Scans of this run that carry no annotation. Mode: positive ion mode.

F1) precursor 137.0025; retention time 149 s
strong (>30%): 86.004 86.993 95.009 95.998 104.016
medium (5-30%): 76.999 77.988 87.928 87.999 94.989 97.004 99.007 101.005 105.012 107.001 116.006 116.999 125.013
weak (<5%): 69.986 79.106 87.983 102.957 103.995 107.019 108.001 120.961

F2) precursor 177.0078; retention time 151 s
strong (>30%): 95.009 104.015
medium (5-30%): 77.991 86.003 86.995 87.995 96.005 97.004 105.012 116.006 117.002 118.001 125.011 126.009 146.007 147.006
weak (<5%): 76.997 91.055 107.999 108.995 127.007

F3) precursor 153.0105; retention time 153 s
strong (>30%): 97.009 104.997 141.018
medium (5-30%): 74.929 78.995 90.980 92.008 93.014 101.007 101.022 104.957 108.989 109.011 110.022 114.993 118.017 121.998 122.992 123.014 123.977 125.006 125.087 132.014 132.953 138.998 140.980 141.988
weak (<5%): 106.975 107.982 122.971 124.970 125.944 127.004 137.915 140.819 148.973

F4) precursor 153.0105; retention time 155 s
strong (>30%): 78.995 97.007 123.009 139.002 140.981 141.018
medium (5-30%): 72.936 79.020 88.992 90.951 90.979 104.997 106.974 108.900 108.992 109.013 110.017 118.018 120.938 122.001 122.954 124.966 124.999 126.986 127.011 132.954 138.975 141.989 142.993 150.948 150.966
weak (<5%): 74.929 100.942 105.912 115.015 138.953

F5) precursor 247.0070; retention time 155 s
strong (>30%): 143.984 159.008 171.906 186.930 187.002
medium (5-30%): 90.903 108.914 109.976 125.000 125.974 140.997 143.012 144.935 153.895 168.919 168.989 189.915
weak (<5%): 87.056 118.909 127.991 160.006

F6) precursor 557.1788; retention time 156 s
strong (>30%): 279.077 325.081 395.126 557.179
medium (5-30%): 169.075 185.074 223.089 235.087 251.081 252.090 255.073 261.068 263.082 264.087 265.063 273.102 280.080 299.084 307.072 309.086 310.091 326.083 363.109 376.103 377.112 395.068 396.126
weak (<5%): 222.079 253.097 260.088 265.093 277.063 281.097 289.086 301.099 330.102

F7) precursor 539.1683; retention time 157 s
strong (>30%): 303.113 349.119 377.113
medium (5-30%): 275.115 276.117 285.108 304.121 331.104 350.120 378.119
weak (<5%): 206.085 213.080 247.123 301.100 305.126 313.094 315.116 359.099

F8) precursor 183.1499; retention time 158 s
strong (>30%): 72.079 88.967 90.949 108.959 116.910 123.992 134.920 152.930
medium (5-30%): 70.956 72.936 79.021 87.909 102.952 104.016 106.973 114.915 114.987 115.978 116.983 117.974 118.926 122.995 124.937 124.988 126.980 132.925 135.930 143.993 144.916 144.987 150.953 166.965 167.951 168.951 168.968 170.945

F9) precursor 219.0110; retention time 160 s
strong (>30%): 159.009
medium (5-30%): 97.008 125.972 140.998 143.935 143.985 145.980 158.955 219.012
weak (<5%): 80.991 86.039 131.082 134.959 142.978 163.993

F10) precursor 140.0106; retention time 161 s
strong (>30%): 78.997 97.009 99.002
medium (5-30%): 80.993 88.962 88.991 91.994 97.998 101.994 106.966 110.011 117.016 118.995 120.985 122.987 124.965 126.006 127.949
weak (<5%): 108.987 125.986 126.971

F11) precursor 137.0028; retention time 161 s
strong (>30%): 86.004 86.992 95.010 95.999 104.015 116.007
medium (5-30%): 77.987 87.926 87.996 94.989
weak (<5%): 86.971 96.995 109.001

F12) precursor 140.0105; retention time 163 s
strong (>30%): 97.008 99.004
medium (5-30%): 78.994 80.992 81.016 96.982 101.008 101.991 106.992 108.966 109.978 110.008 116.993 117.014 119.012 123.000 123.996 124.902 124.966 125.000 125.976 127.951
weak (<5%): 90.987 120.024 120.988

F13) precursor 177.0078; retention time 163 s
strong (>30%): 86.003 95.009 96.005 104.014
medium (5-30%): 76.998 77.991 86.996 97.004 105.012 116.005 117.003 118.001 125.011 126.010 146.008 147.008
weak (<5%): 87.997 91.053 118.998 120.964 138.002

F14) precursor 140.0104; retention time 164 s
strong (>30%): 97.007 99.004 124.966
medium (5-30%): 70.979 78.996 80.993 87.999 88.994 91.984 95.029 101.993 104.958 109.949 110.008 117.017 119.018 120.847 122.971 125.961 126.984 129.969 140.013

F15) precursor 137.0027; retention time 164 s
strong (>30%): 77.987 86.003 86.993 95.009 95.998 104.015
medium (5-30%): 76.996 87.995 97.000 99.004 108.014 116.005 117.001 125.011
weak (<5%): 73.980 79.022 102.953 105.021

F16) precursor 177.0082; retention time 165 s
strong (>30%): 95.009 96.007 104.015
medium (5-30%): 76.997 77.988 78.991 86.002 86.994 87.999 105.012 116.006 117.004 118.000 125.012 126.010 147.008
weak (<5%): 106.012 108.997

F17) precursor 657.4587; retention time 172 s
strong (>30%): 93.070 119.086 121.101 133.101 213.150 235.170 275.198 293.210
medium (5-30%): 79.051 81.066 95.084 97.068 105.071 107.086 109.064 129.075 131.088 135.076 135.120 136.976 137.095 147.116 149.098 149.134 161.135 163.113 171.118 173.127 175.150 179.143 195.139 205.161 217.161 250.953 257.186 276.204

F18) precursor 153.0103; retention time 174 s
strong (>30%): 97.009
medium (5-30%): 78.996 79.023 81.072 92.955 95.053 104.996 105.969 106.003 108.988 109.015 110.020 118.019 122.970 123.008 127.836 138.999 140.979 141.012 141.986
weak (<5%): 74.932 88.993 126.968 137.926

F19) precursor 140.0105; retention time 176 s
strong (>30%): 78.996 80.973 80.992 97.010 99.001 110.010 117.010 120.984 124.967 125.003 125.969 131.995
medium (5-30%): 101.993 106.951 122.985

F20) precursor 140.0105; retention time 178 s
strong (>30%): 78.994 97.008 97.997 98.989 99.001 124.967
medium (5-30%): 76.963 80.990 88.988 90.987 104.970 108.975 110.013 117.015 118.995 119.013 120.990 122.952 127.992 128.949

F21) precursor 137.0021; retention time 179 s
strong (>30%): 86.992 95.010 95.998 104.014
medium (5-30%): 76.997 77.988 86.002 87.996 97.004 108.011 116.006 125.009
weak (<5%): 69.981 98.008 99.006 118.944

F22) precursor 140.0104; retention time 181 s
strong (>30%): 80.991 97.009 99.004 124.966
medium (5-30%): 88.993 95.008 101.988 107.017 109.976 110.009 111.956 118.994 119.015 120.992 122.955 125.003 127.001 127.949

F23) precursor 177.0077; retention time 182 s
strong (>30%): 86.003 95.009 104.015
medium (5-30%): 86.998 96.006 97.000 105.013 108.995 116.006 117.003 118.002 125.012 126.009 138.001 146.006 147.005
weak (<5%): 77.987 80.013 87.995 91.054 98.992

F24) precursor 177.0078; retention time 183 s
strong (>30%): 95.009 96.008 104.014 116.007
medium (5-30%): 76.997 77.991 86.003 86.996 87.998 97.004 105.011 107.993 108.997 117.003 118.001 125.012 126.010 146.012 147.006
weak (<5%): 159.008

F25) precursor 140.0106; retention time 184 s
strong (>30%): 99.003 124.963
medium (5-30%): 78.994 80.991 82.004 88.990 90.989 92.970 97.009 101.992 118.996 122.979 133.166 137.037

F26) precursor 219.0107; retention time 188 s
strong (>30%): 143.984 159.007
medium (5-30%): 99.003 117.069 123.987 125.972 141.000 143.927 145.984 152.969 157.016 158.958 192.958
weak (<5%): 70.941 75.995 97.006 97.986 116.003 117.013 118.893 120.987 141.070 142.976 162.982 168.963

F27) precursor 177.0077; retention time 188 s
strong (>30%): 95.010 96.005 104.014
medium (5-30%): 86.002 86.994 87.995 105.011 116.006 117.002 118.001 125.012 146.008 147.004
weak (<5%): 76.994 77.993 78.987 97.007 107.000 107.998 108.994

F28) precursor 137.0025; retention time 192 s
strong (>30%): 86.003 86.992 95.009 95.999 104.014
medium (5-30%): 77.987 80.012 87.993 102.949 116.006 116.996
weak (<5%): 76.997 78.990 85.980 105.001 106.012 107.987 110.010 118.947 125.014

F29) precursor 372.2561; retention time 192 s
strong (>30%): 174.055 354.244
medium (5-30%): 159.070 160.078 186.091 187.099 189.082 355.247
weak (<5%): 145.056 173.084 188.068 202.085 242.152

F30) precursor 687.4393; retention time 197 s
strong (>30%): 186.092 270.149 326.212 344.223
medium (5-30%): 173.084 187.098 271.153 310.216 311.219 327.215 345.224
weak (<5%): 200.107 226.125 229.148 258.151 308.200

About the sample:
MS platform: Maxis II HD Bruker q-TOF
Study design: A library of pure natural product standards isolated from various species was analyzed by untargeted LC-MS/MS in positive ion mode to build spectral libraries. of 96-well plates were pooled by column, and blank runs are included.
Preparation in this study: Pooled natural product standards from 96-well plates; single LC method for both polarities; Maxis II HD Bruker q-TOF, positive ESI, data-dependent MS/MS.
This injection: run type: standard
Study: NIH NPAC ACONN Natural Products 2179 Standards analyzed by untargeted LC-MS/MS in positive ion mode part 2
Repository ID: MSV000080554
